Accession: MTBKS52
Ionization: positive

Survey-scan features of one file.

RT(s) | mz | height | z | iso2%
703 | 579.269 | 5.6e1 | - | -
704 | 115.963 | 2.7e1 | - | -
704 | 532.331 | 3.8e1 | - | -
704 | 112.514 | 2.0e1 | - | -
705 | 157.078 | 1.6e1 | - | -
705 | 522.264 | 7.5e1 | - | -
705 | 145.952 | 1.8e1 | - | -
706 | 139.984 | 4.2e1 | - | -
706 | 529.246 | 2.0e1 | - | -
706 | 496.326 | 7.2e1 | - | -
706 | 497.315 | 2.9e1 | - | -
707 | 165.980 | 1.6e1 | - | -
708 | 619.260 | 2.6e1 | - | -
708 | 111.516 | 3.6e1 | - | -
708 | 489.242 | 3.5e1 | - | -
709 | 619.281 | 2.4e1 | - | -
709 | 157.083 | 1.4e1 | - | -
710 | 597.285 | 3.4e1 | - | -
710 | 415.281 | 1.8e1 | - | -
710 | 366.368 | 1.6e1 | - | -
711 | 140.990 | 1.9e1 | - | -
711 | 529.228 | 2.3e1 | - | -
712 | 112.012 | 8.2e1 | - | -
712 | 158.957 | 5.9e1 | - | -
712 | 143.957 | 4.0e1 | - | -
712 | 523.275 | 2.4e1 | - | -
712 | 113.009 | 1.7e1 | - | -
712 | 223.982 | 1.4e1 | - | -
712 | 130.961 | 1.4e1 | - | -
713 | 433.231 | 4.3e1 | - | -
713 | 572.429 | 3.2e1 | - | -
713 | 577.377 | 2.6e1 | - | -
714 | 243.883 | 1.5e1 | - | -
714 | 279.225 | 2.7e1 | - | -
714 | 115.959 | 2.0e1 | - | -
715 | 113.014 | 2.1e1 | - | -
715 | 528.403 | 6.3e1 | - | -
715 | 455.205 | 3.1e1 | - | -
716 | 269.201 | 3.7e1 | - | -
716 | 433.224 | 4.8e1 | - | -
716 | 139.981 | 4.8e1 | - | -
716 | 141.955 | 4.4e1 | - | -
717 | 528.396 | 6.5e1 | - | -
717 | 468.370 | 2.9e1 | - | -
717 | 261.219 | 1.9e1 | - | -
718 | 572.423 | 2.5e1 | - | -
718 | 533.348 | 5.5e1 | - | -
719 | 485.380 | 3.1e1 | - | -
719 | 511.375 | 2.1e1 | - | -
719 | 437.335 | 2.0e1 | - | -
719 | 396.323 | 7.5e1 | - | -
719 | 410.338 | 7.0e1 | - | -
719 | 542.410 | 2.0e1 | - | -
719 | 117.958 | 1.5e1 | - | -
720 | 416.294 | 2.3e1 | - | -
720 | 534.351 | 1.8e1 | - | -
720 | 112.511 | 2.6e1 | - | -
720 | 403.285 | 2.0e1 | - | -
721 | 423.328 | 6.6e1 | - | -
721 | 128.948 | 3.1e1 | - | -
721 | 441.354 | 2.7e1 | - | -
721 | 140.991 | 2.9e1 | - | -
722 | 366.323 | 6.7e1 | - | -
722 | 459.319 | 5.9e1 | - | -
722 | 139.985 | 4.7e1 | - | -
722 | 352.303 | 2.6e1 | - | -
722 | 416.283 | 2.2e1 | - | -
722 | 507.256 | 2.0e1 | - | -
722 | 433.217 | 4.2e1 | - | -
722 | 184.978 | 2.9e1 | - | -
723 | 393.307 | 3.8e1 | - | -
724 | 380.323 | 6.4e1 | - | -
724 | 460.322 | 2.0e1 | - | -
724 | 455.186 | 2.0e1 | - | -
724 | 528.396 | 5.2e1 | - | -
724 | 349.287 | 5.0e1 | - | -
724 | 579.277 | 3.5e1 | - | -
724 | 411.340 | 1.5e1 | - | -
725 | 503.341 | 2.6e1 | - | -
725 | 115.965 | 2.6e1 | - | -
725 | 241.882 | 2.2e1 | - | -
725 | 597.290 | 1.8e1 | - | -
726 | 113.963 | 3.8e1 | - | -
726 | 367.305 | 1.6e1 | - | -
726 | 519.304 | 1.5e1 | - | -
727 | 480.298 | 2.6e1 | - | -
727 | 130.964 | 2.0e1 | - | -
727 | 446.302 | 4.9e1 | - | -
727 | 291.250 | 4.2e1 | - | -
727 | 128.951 | 2.3e1 | - | -
727 | 261.213 | 1.5e1 | - | -
728 | 158.958 | 5.1e1 | - | -
728 | 143.955 | 3.1e1 | - | -
728 | 403.290 | 1.7e1 | - | -
728 | 518.315 | 3.7e1 | - | -
728 | 111.515 | 3.5e1 | - | -
729 | 533.360 | 5.0e1 | - | -
729 | 184.977 | 4.2e1 | - | -
729 | 393.308 | 3.0e1 | - | -
729 | 480.306 | 2.6e1 | - | -
